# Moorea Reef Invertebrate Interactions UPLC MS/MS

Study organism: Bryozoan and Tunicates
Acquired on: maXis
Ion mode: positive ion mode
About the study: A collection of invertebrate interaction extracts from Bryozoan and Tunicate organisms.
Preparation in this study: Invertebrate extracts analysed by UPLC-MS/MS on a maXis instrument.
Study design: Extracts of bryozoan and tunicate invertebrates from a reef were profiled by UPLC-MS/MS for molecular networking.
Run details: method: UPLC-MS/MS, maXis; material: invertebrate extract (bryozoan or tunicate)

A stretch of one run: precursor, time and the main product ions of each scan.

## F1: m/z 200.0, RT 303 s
193.0	273
193.0	447
179.0	279
178.0	308
177.0	999
176.0	441
175.0	500
175.0	488
169.0	389
162.9	267
159.0	865
158.0	267
157.1	261
157.0	784
142.0	261
141.0	726
139.0	697
132.9	331
121.0	651
115.1	256
89.0	314
67.6	267

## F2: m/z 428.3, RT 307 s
428.3	999
418.8	165
410.9	168
406.9	147
395.9	172
360.2	132
359.2	147
352.2	125
339.9	150
335.2	229
300.3	190
296.2	143
290.9	200
276.0	183
260.7	143
211.1	158
205.6	168
184.0	197
166.0	147
135.1	147
131.1	186
117.1	132

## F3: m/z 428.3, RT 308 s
428.3	999
401.2	122
399.7	95
387.2	134
386.1	101
335.4	113
324.2	98
320.3	104
316.9	101
305.4	144
302.2	171
300.3	107
286.1	107
252.7	165
226.9	113
217.3	113
158.9	137
145.1	119
136.9	147
135.0	113
120.5	147
74.8	104

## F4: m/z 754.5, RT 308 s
751.7	71
751.6	45
717.7	47
686.2	42
544.9	47
529.2	48
440.2	48
437.2	298
421.0	48
399.0	51
368.3	61
364.3	47
342.3	102
341.3	220
341.2	53
340.3	50
340.3	999
330.0	49
193.5	46
184.1	47
100.5	54
85.7	40

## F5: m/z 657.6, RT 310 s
569.2	211
563.3	160
522.8	157
514.8	175
505.3	128
502.8	200
490.9	200
489.0	131
475.2	124
473.0	131
464.8	124
462.3	160
453.4	142
436.0	168
428.8	128
353.7	157
342.3	120
341.3	368
340.3	999
268.4	146
167.1	204
142.2	146

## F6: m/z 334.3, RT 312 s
334.3	337
331.2	142
316.3	160
297.9	154
290.9	134
287.3	151
286.3	671
276.9	160
258.0	131
255.2	145
243.2	229
242.2	999
213.2	151
199.0	157
183.9	174
162.1	206
118.1	224
109.3	212
106.1	145
101.0	128
88.1	148
73.6	168

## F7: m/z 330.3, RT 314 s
330.3	999
312.4	369
312.3	639
297.9	238
286.3	252
286.3	401
286.3	210
270.9	233
268.3	238
264.5	210
254.0	191
253.0	233
237.4	210
235.4	271
232.9	229
225.4	247
161.9	243
146.6	238
141.0	219
131.4	187
129.1	219
55.3	238

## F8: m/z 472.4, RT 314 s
472.4	999
447.9	248
427.8	226
414.9	220
414.3	310
400.1	260
398.9	282
381.2	305
366.9	243
358.9	231
335.4	248
333.9	226
333.2	333
331.2	277
318.8	226
315.9	248
268.1	243
258.9	305
256.3	260
200.2	248
113.0	237
59.3	310

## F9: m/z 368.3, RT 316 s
368.4	253
368.3	999
353.3	302
325.2	338
324.2	317
321.9	317
300.9	232
296.4	295
284.3	422
282.9	331
280.9	295
274.9	274
268.3	380
242.1	366
230.2	253
228.9	232
224.1	253
213.1	331
206.9	302
150.1	324
142.2	387
64.0	225

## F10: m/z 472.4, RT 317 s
472.4	999
472.3	172
464.1	124
433.1	141
415.1	120
397.3	124
385.8	189
379.8	161
364.9	134
353.0	168
329.8	137
327.2	148
319.1	130
300.3	144
278.3	130
256.3	158
215.0	144
200.2	127
175.1	168
162.0	151
144.6	216
141.0	141

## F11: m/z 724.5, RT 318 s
722.4	79
691.0	70
651.2	65
647.8	79
588.3	82
571.3	63
571.0	67
514.8	63
449.8	76
440.2	76
439.2	101
438.2	366
437.8	63
437.2	999
417.7	63
364.2	75
359.3	68
341.2	82
310.3	71
309.2	62
288.5	65
125.1	81

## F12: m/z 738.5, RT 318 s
662.6	73
616.8	89
607.5	81
566.7	72
564.3	75
545.2	70
455.2	77
440.2	72
439.2	95
438.2	276
437.3	91
437.2	999
395.8	93
378.3	73
360.3	97
359.3	87
325.3	89
324.3	87
308.3	72
299.9	81
184.1	203
135.0	87

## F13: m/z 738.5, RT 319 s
738.5	150
582.7	74
564.7	100
518.8	70
509.3	63
439.2	90
438.2	400
437.3	83
437.2	999
435.7	85
392.1	100
362.9	72
362.3	70
352.3	76
341.2	81
324.3	160
308.9	67
225.3	79
184.1	65
119.1	77
115.0	88
93.1	70

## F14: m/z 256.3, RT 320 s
256.3	649
252.9	575
237.0	483
235.9	475
234.9	999
231.9	450
222.4	416
217.0	483
216.9	400
203.0	466
200.9	533
198.9	691
198.9	408
161.9	450
158.9	416
155.9	450
149.1	541
136.1	416
111.0	433
102.1	483
99.0	408
57.7	425

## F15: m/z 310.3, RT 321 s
294.9	588
293.2	279
290.9	316
286.9	330
282.9	426
279.9	367
277.9	375
276.9	999
274.9	323
269.9	316
258.9	360
254.9	323
239.9	353
219.1	382
214.9	389
205.4	397
171.0	353
160.1	382
158.9	272
157.5	323
153.0	338
149.0	360

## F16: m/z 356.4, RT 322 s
356.3	999
354.3	223
338.3	423
336.3	266
331.2	244
328.9	228
317.9	239
314.9	320
308.9	282
299.6	266
296.2	233
269.9	337
245.4	261
212.9	239
204.9	261
172.5	364
172.2	244
131.0	217
111.0	255
97.0	223
89.3	217
78.4	228

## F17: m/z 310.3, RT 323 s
299.9	463
294.9	762
276.9	711
269.9	484
264.9	546
260.9	999
258.9	989
246.6	536
237.1	463
232.9	443
207.4	669
201.9	494
199.0	453
198.2	463
198.0	505
175.1	463
159.1	443
157.0	484
147.0	546
145.1	505
118.9	546
88.2	598

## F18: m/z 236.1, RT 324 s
236.0	279
219.2	999
206.1	305
202.9	292
199.9	279
198.9	571
197.1	285
197.0	285
177.0	298
176.6	363
169.0	383
165.6	279
151.0	318
150.0	370
145.0	279
144.0	272
141.1	298
134.9	460
133.1	324
129.0	298
127.0	285
65.7	285

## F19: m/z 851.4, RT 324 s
808.0	111
728.4	218
727.4	131
720.7	163
716.4	174
713.7	95
692.8	111
689.8	115
666.3	226
665.7	95
602.7	151
593.8	159
546.8	107
453.2	91
443.2	131
440.2	131
438.8	155
438.2	281
437.2	999
382.5	143
221.2	202
149.1	163

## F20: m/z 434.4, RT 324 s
415.0	558
414.9	662
379.2	558
377.2	604
372.4	767
341.2	581
338.5	523
329.3	581
325.3	523
317.9	581
303.1	999
286.3	511
276.3	639
246.0	674
220.2	558
198.4	558
184.9	651
179.2	581
129.1	558
120.1	976
119.1	743
71.7	685

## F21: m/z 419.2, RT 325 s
419.4	132
419.2	999
409.9	94
370.9	102
361.0	85
357.4	89
356.4	179
356.3	141
320.9	98
315.3	96
312.3	149
274.9	115
270.3	94
252.9	92
227.1	96
209.5	98
194.1	89
184.1	87
164.0	87
159.1	121
135.1	81
121.1	98

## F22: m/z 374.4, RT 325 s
374.4	147
374.4	554
357.4	309
356.4	260
354.9	231
341.9	235
315.9	147
313.3	396
313.2	147
312.3	999
294.3	154
270.9	210
261.5	144
254.0	175
252.8	165
237.0	186
230.9	147
229.9	154
169.1	168
150.1	196
114.1	154
109.1	189

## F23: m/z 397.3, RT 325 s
356.1	171
354.5	171
338.3	366
335.9	177
323.1	155
304.2	149
287.0	149
271.1	171
267.1	639
241.5	168
220.2	164
219.2	596
194.2	202
163.1	999
159.1	158
159.0	177
149.1	245
121.1	152
108.1	164
107.0	714
101.2	195
98.4	155

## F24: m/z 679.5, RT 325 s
679.5	999
677.4	333
633.3	224
601.2	307
566.8	186
552.8	186
540.4	205
529.0	340
512.8	211
505.9	230
503.3	218
502.3	263
500.3	282
450.8	218
439.2	205
438.3	320
438.2	500
422.4	224
324.0	224
285.4	320
252.1	263
111.2	243

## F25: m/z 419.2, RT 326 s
419.4	403
419.3	214
419.2	519
367.2	169
362.9	226
356.4	999
323.0	177
312.3	214
304.9	242
284.9	169
278.2	177
272.9	205
229.0	173
228.1	169
222.9	197
193.9	205
185.0	197
183.1	181
157.5	173
146.1	205
132.1	218
119.1	214

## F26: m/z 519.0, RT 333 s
517.2	422
516.3	321
512.7	261
507.5	231
498.5	698
498.3	231
493.1	221
486.8	246
481.0	286
461.2	226
459.2	271
451.5	286
442.5	241
422.9	256
418.6	271
415.3	236
410.2	331
404.5	211
401.2	221
376.5	231
185.1	377
184.1	999

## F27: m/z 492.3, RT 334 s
489.3	495
469.2	403
431.2	678
415.3	394
413.8	449
392.1	403
375.2	449
368.6	394
349.3	486
334.9	440
330.3	504
313.1	513
308.9	412
252.1	504
235.2	458
220.2	541
184.1	999
166.0	449
163.2	532
125.0	559
113.1	412
104.1	422

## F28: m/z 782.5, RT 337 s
717.3	38
543.9	41
512.9	56
496.4	39
438.3	41
438.2	89
437.2	157
399.5	41
370.3	41
369.4	52
369.3	485
368.4	44
368.3	999
358.5	39
357.2	39
335.1	55
280.2	39
271.9	47
242.8	48
208.0	41
184.1	59
184.1	66

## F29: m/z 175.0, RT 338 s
175.0	836
159.0	272
158.0	518
157.0	999
144.1	209
139.0	509
134.9	481
134.0	599
122.9	263
119.5	272
116.9	318
116.0	472
114.5	400
108.0	336
89.5	318
71.7	309
67.9	363

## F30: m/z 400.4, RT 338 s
400.4	999
398.4	440
382.4	467
341.2	247
341.2	290
339.3	349
338.3	526
336.3	392
326.6	295
308.2	274
292.3	306
276.0	274
261.4	301
241.0	279
225.0	258
169.0	295
150.1	258
147.0	301
131.0	258
120.3	242
102.1	242
74.1	231

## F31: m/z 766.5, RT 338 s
766.6	171
670.1	113
655.0	102
577.6	104
531.5	111
463.3	104
438.2	505
437.3	106
437.2	999
370.3	120
359.8	120
356.9	111
356.4	185
287.2	111
283.1	106
269.2	108
186.1	173
185.1	212
184.1	434
74.4	129
60.9	122
54.7	108

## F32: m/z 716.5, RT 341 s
651.4	95
640.7	102
483.2	102
437.2	116
374.9	109
369.3	93
368.3	287
368.3	104
346.5	119
324.3	90
304.3	104
303.3	484
302.3	999
300.9	93
247.7	107
245.6	116
227.0	109
184.1	183
175.9	128
172.1	93
111.8	97
77.9	95

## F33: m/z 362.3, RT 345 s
362.3	543
336.9	370
332.9	338
325.2	354
314.3	598
284.9	354
277.2	401
270.3	999
262.9	401
257.3	330
240.9	440
237.1	370
236.9	448
236.9	370
224.9	346
203.1	330
198.6	385
185.1	370
167.1	362
119.1	338
104.1	724
89.1	480

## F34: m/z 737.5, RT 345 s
737.6	132
737.5	999
681.5	101
635.1	84
620.7	110
543.7	93
438.2	153
437.2	302
396.3	95
379.2	86
378.3	127
360.3	190
359.3	97
280.3	108
267.2	82
197.1	110
191.5	82
185.1	95
155.1	106
132.1	95
125.1	127
121.1	95

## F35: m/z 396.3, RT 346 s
396.3	999
396.3	172
393.4	118
380.3	137
360.9	161
360.9	115
350.9	140
347.9	121
338.3	236
336.3	145
334.3	137
325.9	132
317.9	148
310.9	113
290.2	180
223.8	110
199.5	140
199.0	118
161.1	142
150.0	110
149.1	118
102.1	255

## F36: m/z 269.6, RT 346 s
261.0	581
253.0	662
244.2	627
229.9	651
229.0	593
211.0	987
210.9	558
192.5	639
183.6	534
178.9	604
176.9	662
169.0	581
163.0	534
156.0	534
154.9	999
141.0	639
140.9	825
126.0	558
118.9	639
114.6	534
99.4	558
76.3	604

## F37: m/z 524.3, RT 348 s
482.2	169
481.2	999
480.2	216
479.2	442
455.8	151
437.0	157
399.2	210
395.6	157
359.3	199
340.7	142
339.5	175
310.1	154
270.9	160
267.2	142
265.1	166
215.2	145
206.9	142
195.0	172
187.2	175
184.1	228
178.1	139
104.1	290

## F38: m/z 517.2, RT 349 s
517.2	999
478.9	40
478.2	37
441.3	48
439.3	38
437.5	41
424.9	45
388.8	36
378.9	36
340.1	39
271.0	35
244.0	36
239.2	42
185.1	42
184.1	411
153.1	40
132.2	60
129.1	37
120.3	41
120.1	35
104.1	43
91.1	46

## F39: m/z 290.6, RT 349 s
249.2	588
245.1	397
241.4	463
240.1	999
216.9	426
199.0	433
195.0	411
184.1	903
167.9	404
161.0	441
160.5	441
158.5	426
157.5	433
148.6	382
148.5	411
147.5	404
138.5	419
135.1	441
120.5	426
111.5	397
93.1	382
53.9	470

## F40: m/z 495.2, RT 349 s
439.1	266
419.2	138
369.2	382
325.0	153
314.4	118
313.1	168
311.3	197
282.6	145
282.1	141
267.2	121
249.1	136
226.2	118
197.0	133
185.1	118
185.1	178
184.1	999
181.0	195
164.1	126
113.0	128
103.3	155
82.2	121
68.4	121

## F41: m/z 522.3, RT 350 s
482.2	222
481.2	360
480.2	188
479.2	999
461.3	112
461.2	319
434.3	112
399.3	127
383.3	216
372.4	106
361.3	110
359.3	259
357.6	114
349.1	127
338.3	119
307.3	108
260.0	130
185.1	119
185.1	425
184.1	390
133.2	127
121.0	175

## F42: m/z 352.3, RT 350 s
352.3	475
338.3	485
336.3	999
312.3	415
311.3	455
305.3	435
296.3	415
291.9	653
291.4	406
285.2	504
248.9	455
236.9	495
213.1	406
209.1	406
197.1	406
195.9	465
169.1	435
163.0	455
151.0	455
145.0	504
136.9	475
88.1	465

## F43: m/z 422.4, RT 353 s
422.4	999
420.4	172
419.4	143
403.2	185
400.8	137
360.8	146
358.4	232
357.4	375
356.3	153
313.3	140
313.2	226
305.1	140
294.6	162
273.2	153
263.9	178
261.1	146
256.3	140
224.9	191
146.1	134
130.5	137
107.1	185
87.6	150

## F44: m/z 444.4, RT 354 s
444.4	612
427.3	220
407.6	269
387.2	290
387.2	231
383.4	285
382.4	999
380.3	365
338.3	424
336.3	226
300.9	301
300.1	258
261.2	338
258.0	247
227.0	306
217.0	252
209.0	258
194.1	274
184.1	279
177.0	252
138.5	349
129.1	317

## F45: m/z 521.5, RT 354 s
521.7	348
508.0	281
507.5	337
498.5	309
496.8	326
493.3	292
481.2	999
465.1	309
452.0	275
424.5	483
395.5	292
389.8	331
386.5	298
368.5	348
348.5	320
340.2	264
307.2	376
185.1	342
184.1	741
142.1	292
104.1	432
69.7	331

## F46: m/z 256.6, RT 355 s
256.3	500
248.9	511
237.0	744
235.0	999
227.9	555
222.0	699
216.9	488
213.9	621
201.9	599
200.9	500
183.9	655
179.9	511
169.0	522
167.0	588
153.0	577
146.0	500
141.0	522
130.1	544
117.1	488
107.1	644
103.1	488
86.9	544

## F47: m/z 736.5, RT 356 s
599.8	336
596.5	320
526.8	656
488.3	320
465.8	336
421.2	390
418.3	320
402.9	367
379.3	359
378.3	640
359.3	999
317.2	312
295.5	437
293.3	320
242.1	421
240.4	546
212.2	367
208.0	375
183.7	421
135.1	336
104.1	429
70.7	320

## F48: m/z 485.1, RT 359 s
485.4	739
485.1	571
437.9	571
425.2	597
422.0	584
382.4	571
380.0	713
368.9	610
345.4	636
334.9	636
313.9	701
305.1	597
280.9	558
274.9	558
269.5	584
234.0	753
184.1	597
157.5	584
155.0	999
123.1	688
122.0	778
107.1	649

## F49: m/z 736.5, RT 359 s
616.8	285
595.5	278
473.8	259
460.2	278
453.1	322
438.2	360
434.3	266
418.9	310
379.3	303
378.3	619
359.3	999
353.2	266
280.3	272
260.1	278
201.2	266
185.1	253
184.1	550
169.1	310
133.1	247
123.8	335
105.1	291
99.0	322

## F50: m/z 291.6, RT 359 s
273.0	321
255.1	321
253.1	357
251.2	385
250.9	364
249.2	999
244.9	364
236.5	385
231.9	321
216.2	321
210.0	378
209.0	328
186.9	335
186.6	350
184.9	335
183.0	321
157.5	385
148.5	435
147.1	364
136.9	314
113.0	314
94.0	350

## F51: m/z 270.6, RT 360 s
248.9	209
245.1	222
241.1	204
231.0	209
230.9	218
211.0	244
194.0	249
193.0	213
183.0	213
177.0	409
175.0	231
173.0	240
171.1	262
154.9	315
137.1	240
136.9	999
118.9	209
114.1	209
111.0	275
106.1	209
95.5	293
49.9	204

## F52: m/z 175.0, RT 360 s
175.0	92
175.0	324
159.0	398
157.0	999
141.0	555
140.1	231
138.9	490
134.9	389
131.0	324
123.0	426
122.9	296
121.0	314
116.9	370
105.0	398
94.0	490
91.7	213
70.3	435
69.4	389
65.9	296
60.1	102
56.0	305

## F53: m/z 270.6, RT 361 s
270.2	495
245.1	437
242.3	524
233.4	718
233.0	543
229.0	514
227.1	466
211.0	824
206.1	446
191.1	427
186.9	524
181.8	437
175.0	437
154.9	999
148.0	621
147.0	446
141.0	485
136.9	456
99.0	446
98.2	417
91.1	417
90.6	475

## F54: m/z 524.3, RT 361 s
482.2	382
481.2	722
463.2	387
462.8	293
444.9	319
385.3	387
383.3	413
361.6	288
361.3	879
312.4	272
284.0	335
257.9	282
200.1	366
195.0	272
185.1	298
184.1	633
182.2	288
177.0	282
164.0	549
149.1	277
144.1	282
121.0	999

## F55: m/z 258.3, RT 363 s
253.0	374
251.1	339
242.9	391
236.9	426
235.9	321
235.0	400
234.9	582
218.9	330
216.9	999
200.2	686
200.0	400
198.9	469
197.0	348
175.1	547
157.0	321
157.0	400
154.9	443
138.9	313
136.9	426
133.1	426
118.9	356
54.9	391

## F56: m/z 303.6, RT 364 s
270.9	649
266.6	791
260.9	726
257.0	779
240.1	999
239.0	558
237.1	597
230.1	597
229.0	571
220.0	610
213.2	584
213.0	649
199.5	571
171.0	623
166.5	804
165.3	584
161.1	597
151.0	545
129.5	610
125.0	571
122.4	649
102.7	597

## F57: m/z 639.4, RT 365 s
539.7	70
503.8	73
478.2	95
461.6	103
370.2	77
359.3	68
352.3	70
350.2	74
333.2	70
332.2	85
332.2	188
331.2	999
330.8	82
330.1	73
328.4	77
309.3	68
305.2	81
297.2	84
213.1	68
207.8	85
203.2	141
107.5	74

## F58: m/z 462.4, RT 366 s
462.4	999
429.9	500
417.9	456
408.8	489
400.4	510
372.8	489
357.2	597
356.3	803
352.3	467
351.1	532
341.2	500
329.9	543
248.6	706
244.6	543
238.1	543
210.2	640
201.2	532
184.1	521
141.0	489
141.0	597
128.0	576
123.1	456

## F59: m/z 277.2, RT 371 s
237.9	358
234.9	395
229.1	320
229.0	313
226.4	447
216.9	447
203.9	447
199.0	343
198.9	671
179.0	440
174.9	388
171.0	380
161.0	507
153.0	336
149.0	999
136.9	447
129.5	350
118.9	619
116.9	380
111.0	328
102.9	320
102.1	418

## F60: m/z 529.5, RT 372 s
505.1	134
490.8	128
485.3	167
464.3	118
457.8	128
423.2	139
389.9	123
384.0	118
361.3	118
356.9	149
336.2	149
329.6	123
302.6	144
286.2	121
258.3	118
257.3	313
256.3	999
235.5	131
202.3	118
166.3	139
155.0	223
92.7	149

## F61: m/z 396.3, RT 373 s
396.3	999
382.4	68
372.9	56
354.5	48
346.9	52
338.4	51
338.3	315
336.3	95
329.2	76
298.1	55
281.2	54
265.3	65
252.0	50
245.6	58
230.0	52
211.0	63
203.0	50
181.0	55
165.5	51
159.8	58
134.4	56
89.2	49

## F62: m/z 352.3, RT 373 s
352.3	597
338.3	999
336.3	519
321.3	493
313.9	506
290.9	545
284.9	973
276.6	779
272.4	610
267.0	649
258.0	610
235.9	688
218.5	506
211.2	636
199.5	597
199.1	597
193.0	506
160.0	519
147.0	558
134.9	623
133.3	623
106.1	856

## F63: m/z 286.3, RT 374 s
286.3	999
284.3	289
269.3	302
268.3	535
260.9	317
248.9	387
244.9	366
234.9	295
225.5	295
215.0	429
208.5	352
206.9	310
198.0	317
188.2	324
180.1	338
156.1	387
154.9	324
151.9	324
146.9	310
119.2	302
105.0	289
104.1	324
